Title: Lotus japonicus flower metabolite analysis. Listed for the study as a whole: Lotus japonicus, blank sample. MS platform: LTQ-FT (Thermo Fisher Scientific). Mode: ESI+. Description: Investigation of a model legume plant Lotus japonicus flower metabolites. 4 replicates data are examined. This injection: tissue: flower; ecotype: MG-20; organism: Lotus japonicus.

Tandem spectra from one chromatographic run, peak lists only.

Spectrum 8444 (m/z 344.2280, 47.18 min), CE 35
```
327.168 ... 100
328.195 ... 8
```

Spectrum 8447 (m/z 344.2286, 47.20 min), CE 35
```
327.180 ... 100
328.255 ... 8
```

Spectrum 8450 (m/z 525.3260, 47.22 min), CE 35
```
327.261 ... 20
345.364 ... 86
363.052 ... 100
507.160 ... 28
```

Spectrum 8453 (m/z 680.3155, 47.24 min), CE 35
```
203.169 ... 72
221.205 ... 4
230.972 ... 34
249.032 ... 18
260.788 ... 6
264.994 ... 7
273.065 ... 3
302.941 ... 12
379.346 ... 7
388.432 ... 5
389.098 ... 33
406.899 ... 52
415.256 ... 11
424.774 ... 100
433.206 ... 6
451.145 ... 22
469.067 ... 9
534.614 ... 4
589.140 ... 8
598.310 ... 5
599.163 ... 9
600.070 ... 3
608.896 ... 7
614.147 ... 4
626.483 ... 5
627.270 ... 19
631.300 ... 4
633.052 ... 4
643.233 ... 5
645.009 ... 18
661.096 ... 11
662.111 ... 12
663.257 ... 5
```

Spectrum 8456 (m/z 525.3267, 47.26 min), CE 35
```
327.307 ... 19
345.267 ... 86
363.027 ... 100
507.208 ... 24
```

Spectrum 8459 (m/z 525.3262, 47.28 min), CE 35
```
327.242 ... 20
345.280 ... 80
363.017 ... 100
507.185 ... 24
```

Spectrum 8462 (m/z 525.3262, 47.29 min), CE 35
```
327.342 ... 20
345.279 ... 84
363.088 ... 100
507.205 ... 23
```

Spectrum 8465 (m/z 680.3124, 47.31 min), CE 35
```
221.249 ... 6
231.017 ... 27
248.934 ... 23
265.037 ... 7
272.953 ... 3
285.104 ... 5
302.976 ... 9
311.273 ... 3
320.937 ... 3
329.260 ... 3
370.757 ... 6
388.952 ... 45
406.988 ... 80
414.744 ... 6
415.399 ... 6
424.732 ... 100
433.189 ... 25
451.230 ... 33
469.162 ... 17
545.080 ... 3
563.105 ... 4
589.076 ... 4
590.163 ... 5
597.787 ... 4
598.716 ... 3
627.079 ... 33
633.852 ... 4
644.885 ... 17
647.217 ... 5
648.224 ... 3
661.273 ... 9
662.156 ... 9
```

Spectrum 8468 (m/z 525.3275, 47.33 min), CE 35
```
327.340 ... 21
345.270 ... 83
363.029 ... 100
507.182 ... 26
```

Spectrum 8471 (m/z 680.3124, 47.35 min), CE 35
```
203.226 ... 70
212.914 ... 4
231.086 ... 15
248.989 ... 25
265.190 ... 4
267.208 ... 4
272.985 ... 7
284.987 ... 6
302.922 ... 12
371.029 ... 4
388.919 ... 56
406.248 ... 13
407.050 ... 60
415.182 ... 8
424.835 ... 100
425.844 ... 4
433.184 ... 17
445.105 ... 5
451.221 ... 33
469.097 ... 12
483.207 ... 4
504.255 ... 4
507.869 ... 4
573.549 ... 4
590.487 ... 7
598.115 ... 6
599.217 ... 4
608.927 ... 5
627.069 ... 32
627.912 ... 4
633.132 ... 5
645.126 ... 14
647.135 ... 4
661.222 ... 10
662.100 ... 11
663.091 ... 8
```

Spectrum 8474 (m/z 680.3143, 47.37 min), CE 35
```
203.172 ... 77
221.167 ... 6
231.041 ... 20
248.868 ... 16
264.994 ... 12
273.040 ... 5
302.878 ... 7
370.897 ... 11
388.958 ... 38
406.845 ... 65
415.293 ... 4
424.728 ... 100
433.071 ... 16
450.744 ... 5
451.345 ... 18
469.005 ... 11
483.148 ... 5
503.416 ... 5
516.849 ... 10
573.248 ... 5
589.015 ... 9
590.779 ... 6
597.948 ... 7
609.103 ... 8
616.994 ... 3
626.663 ... 10
627.304 ... 22
629.251 ... 4
643.247 ... 12
644.202 ... 6
645.060 ... 27
647.091 ... 14
648.062 ... 5
661.377 ... 19
662.419 ... 12
663.362 ... 5
```

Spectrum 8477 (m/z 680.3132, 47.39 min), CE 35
```
203.114 ... 81
231.063 ... 37
248.801 ... 33
260.718 ... 10
272.865 ... 12
302.944 ... 13
329.290 ... 8
371.009 ... 16
388.929 ... 43
406.818 ... 61
424.682 ... 100
433.057 ... 28
445.315 ... 8
451.048 ... 19
469.441 ... 10
505.328 ... 7
516.399 ... 8
545.180 ... 8
546.433 ... 8
576.258 ... 8
589.142 ... 19
591.350 ... 7
597.264 ... 8
598.972 ... 9
608.719 ... 7
626.869 ... 42
627.622 ... 9
643.801 ... 8
645.025 ... 21
646.442 ... 11
647.212 ... 33
648.248 ... 13
660.678 ... 11
661.332 ... 32
662.411 ... 18
663.292 ... 13
```

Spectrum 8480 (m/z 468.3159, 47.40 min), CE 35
```
271.196 ... 8
289.014 ... 88
450.799 ... 100
```

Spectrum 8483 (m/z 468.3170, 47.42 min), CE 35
```
271.107 ... 9
289.020 ... 100
450.269 ... 13
450.901 ... 87
```

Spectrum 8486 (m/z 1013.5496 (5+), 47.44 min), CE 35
```
359.376 ... 19
406.452 ... 15
489.321 ... 91
508.631 ... 19
576.022 ... 22
600.181 ... 20
649.353 ... 32
670.390 ... 18
687.184 ... 23
703.498 ... 19
780.450 ... 24
799.454 ... 71
831.448 ... 25
832.429 ... 16
833.379 ... 17
849.581 ... 15
852.191 ... 22
854.006 ... 40
864.344 ... 57
911.838 ... 16
921.549 ... 32
925.489 ... 22
928.557 ... 47
946.407 ... 16
961.055 ... 87
962.268 ... 67
963.250 ... 30
964.182 ... 16
968.408 ... 21
978.852 ... 55
980.238 ... 18
982.418 ... 21
987.400 ... 50
993.398 ... 71
994.184 ... 100
995.380 ... 49
```

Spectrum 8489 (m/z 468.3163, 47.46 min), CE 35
```
271.183 ... 10
288.987 ... 99
450.837 ... 100
```

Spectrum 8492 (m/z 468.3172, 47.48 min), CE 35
```
271.182 ... 9
289.018 ... 100
450.390 ... 24
451.098 ... 73
```

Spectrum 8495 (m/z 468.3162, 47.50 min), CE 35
```
271.096 ... 9
289.125 ... 100
450.849 ... 98
```

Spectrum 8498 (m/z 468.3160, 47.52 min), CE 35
```
271.170 ... 11
289.088 ... 99
450.858 ... 100
```

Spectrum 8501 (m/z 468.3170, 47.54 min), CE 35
```
271.214 ... 9
288.977 ... 100
450.311 ... 8
451.007 ... 82
```

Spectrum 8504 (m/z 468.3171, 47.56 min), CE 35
```
271.067 ... 8
289.154 ... 100
450.436 ... 31
451.039 ... 76
```

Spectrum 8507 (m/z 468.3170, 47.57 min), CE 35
```
271.129 ... 10
289.035 ... 100
449.482 ... 4
450.891 ... 94
```

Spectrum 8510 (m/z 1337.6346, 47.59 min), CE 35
```
405.389 ... 13
411.385 ... 6
423.306 ... 27
441.098 ... 22
442.018 ... 4
540.797 ... 6
567.264 ... 4
581.347 ... 42
586.809 ... 7
599.198 ... 89
605.300 ... 6
617.043 ... 37
634.874 ... 19
752.283 ... 4
760.949 ... 8
762.682 ... 5
763.443 ... 6
781.166 ... 6
796.755 ... 13
797.383 ... 16
852.762 ... 18
864.670 ... 5
900.844 ... 7
942.957 ... 9
992.265 ... 4
1044.192 ... 5
1174.446 ... 11
1175.167 ... 5
1176.412 ... 12
1189.120 ... 9
1190.405 ... 41
1191.116 ... 100
1222.165 ... 4
1256.764 ... 5
1279.757 ... 5
1317.571 ... 4
```

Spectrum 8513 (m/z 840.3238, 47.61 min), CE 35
```
311.115 ... 16
323.128 ... 20
324.215 ... 4
325.258 ... 8
341.161 ... 9
353.119 ... 5
365.219 ... 9
389.180 ... 4
401.249 ... 5
431.255 ... 4
447.160 ... 10
465.225 ... 6
509.198 ... 8
523.079 ... 5
527.041 ... 16
528.067 ... 3
539.062 ... 10
541.178 ... 7
556.984 ... 10
559.200 ... 10
565.145 ... 7
569.360 ... 4
583.110 ... 10
601.202 ... 10
637.263 ... 8
654.929 ... 6
655.944 ... 3
721.146 ... 3
739.116 ... 6
757.162 ... 14
774.973 ... 27
776.086 ... 7
787.153 ... 3
804.243 ... 5
804.913 ... 100
806.017 ... 22
```

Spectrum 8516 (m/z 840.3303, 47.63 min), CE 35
```
311.187 ... 17
323.093 ... 22
325.246 ... 9
340.983 ... 10
353.178 ... 4
365.070 ... 7
367.127 ... 4
389.250 ... 6
401.113 ... 6
429.224 ... 4
431.273 ... 4
447.215 ... 15
465.153 ... 7
509.110 ... 7
509.990 ... 4
523.068 ... 5
527.188 ... 19
539.137 ... 8
540.884 ... 7
551.314 ... 5
556.979 ... 12
559.020 ... 11
565.201 ... 7
573.308 ... 3
583.015 ... 11
600.852 ... 13
637.049 ... 5
721.070 ... 5
739.106 ... 7
757.177 ... 14
758.127 ... 3
774.964 ... 33
776.056 ... 4
804.898 ... 100
805.974 ... 23
822.201 ... 5
```

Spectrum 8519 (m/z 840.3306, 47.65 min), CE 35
```
311.208 ... 10
323.179 ... 24
325.162 ... 5
335.066 ... 4
341.057 ... 12
353.215 ... 4
365.300 ... 4
367.179 ... 5
383.081 ... 3
389.282 ... 4
401.284 ... 3
447.218 ... 10
465.047 ... 9
508.939 ... 7
523.140 ... 4
527.230 ... 13
539.111 ... 4
541.112 ... 7
556.838 ... 6
558.120 ... 4
559.106 ... 9
565.074 ... 5
571.022 ... 3
583.035 ... 12
600.915 ... 7
637.051 ... 6
655.147 ... 6
739.252 ... 6
756.958 ... 11
758.120 ... 4
774.979 ... 27
776.107 ... 8
804.172 ... 6
804.943 ... 100
805.994 ... 20
```

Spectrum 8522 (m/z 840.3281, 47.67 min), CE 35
```
279.188 ... 4
311.221 ... 14
323.116 ... 23
324.817 ... 6
340.912 ... 13
344.996 ... 4
353.116 ... 4
365.201 ... 8
367.104 ... 5
377.174 ... 4
389.272 ... 3
419.079 ... 4
447.206 ... 7
465.027 ... 8
509.258 ... 6
527.139 ... 16
539.139 ... 6
541.192 ... 6
557.085 ... 5
559.149 ... 9
560.247 ... 4
565.163 ... 4
582.580 ... 3
583.262 ... 6
600.985 ... 13
619.272 ... 4
655.265 ... 5
721.083 ... 3
739.234 ... 11
757.137 ... 12
774.960 ... 21
775.864 ... 6
786.914 ... 4
804.207 ... 11
804.969 ... 100
806.096 ... 17
```

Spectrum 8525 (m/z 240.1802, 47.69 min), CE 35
```
89.022 ... 5
133.015 ... 13
195.078 ... 100
196.163 ... 7
```

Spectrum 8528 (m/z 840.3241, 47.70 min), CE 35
```
279.330 ... 4
291.236 ... 3
311.206 ... 14
312.094 ... 3
323.138 ... 16
325.231 ... 7
340.971 ... 8
345.049 ... 6
365.210 ... 6
367.299 ... 8
407.100 ... 5
446.951 ... 8
465.037 ... 8
491.007 ... 3
527.123 ... 12
540.959 ... 6
553.209 ... 3
556.939 ... 7
559.114 ... 8
565.293 ... 7
571.261 ... 4
583.165 ... 8
588.839 ... 6
601.029 ... 14
602.039 ... 3
654.967 ... 4
739.257 ... 7
757.126 ... 11
758.176 ... 4
775.086 ... 29
776.181 ... 6
804.911 ... 100
806.019 ... 20
```

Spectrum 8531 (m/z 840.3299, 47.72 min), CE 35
```
311.253 ... 12
323.267 ... 26
324.217 ... 4
325.191 ... 4
326.767 ... 4
341.051 ... 10
353.189 ... 6
365.093 ... 6
383.035 ... 6
389.207 ... 4
401.265 ... 6
419.193 ... 4
447.133 ... 7
464.962 ... 8
522.999 ... 4
526.914 ... 10
539.222 ... 7
541.083 ... 7
557.112 ... 4
558.162 ... 4
558.985 ... 5
583.377 ... 9
601.148 ... 11
602.221 ... 5
721.519 ... 6
739.053 ... 8
757.005 ... 15
758.194 ... 10
774.601 ... 16
775.222 ... 26
787.150 ... 6
804.385 ... 15
804.993 ... 100
806.042 ... 20
820.441 ... 4
822.365 ... 4
```

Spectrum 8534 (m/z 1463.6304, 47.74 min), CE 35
```
615.127 ... 31
900.122 ... 63
1009.663 ... 14
1031.702 ... 31
1270.702 ... 20
1283.611 ... 39
1314.693 ... 34
1323.159 ... 28
1334.134 ... 10
1387.845 ... 19
1425.329 ... 11
1426.464 ... 100
1427.716 ... 35
1430.233 ... 23
1443.723 ... 29
1447.508 ... 22
```

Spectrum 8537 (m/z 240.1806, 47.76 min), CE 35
```
88.935 ... 6
132.998 ... 14
177.009 ... 3
195.104 ... 100
196.200 ... 9
```

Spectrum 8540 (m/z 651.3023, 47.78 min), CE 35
```
436.225 ... 8
437.301 ... 3
479.976 ... 5
494.103 ... 7
601.194 ... 5
619.244 ... 100
620.238 ... 33
632.098 ... 8
```

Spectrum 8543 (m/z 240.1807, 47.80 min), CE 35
```
89.010 ... 5
133.012 ... 15
195.141 ... 100
196.122 ... 8
```

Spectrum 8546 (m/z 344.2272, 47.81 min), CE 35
```
327.153 ... 100
328.178 ... 8
```

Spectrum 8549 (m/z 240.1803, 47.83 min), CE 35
```
88.958 ... 5
133.049 ... 13
177.137 ... 3
195.104 ... 100
196.096 ... 7
```

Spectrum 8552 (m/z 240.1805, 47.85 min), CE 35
```
89.017 ... 5
133.134 ... 13
177.124 ... 3
195.103 ... 100
196.198 ... 6
```

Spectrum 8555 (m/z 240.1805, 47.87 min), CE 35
```
88.950 ... 6
133.026 ... 14
177.087 ... 4
195.089 ... 100
196.152 ... 5
```

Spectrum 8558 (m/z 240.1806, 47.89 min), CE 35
```
89.015 ... 6
133.074 ... 15
177.096 ... 3
195.105 ... 100
196.215 ... 6
```

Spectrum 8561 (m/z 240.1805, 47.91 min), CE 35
```
89.085 ... 5
133.041 ... 13
195.093 ... 100
196.213 ... 8
```
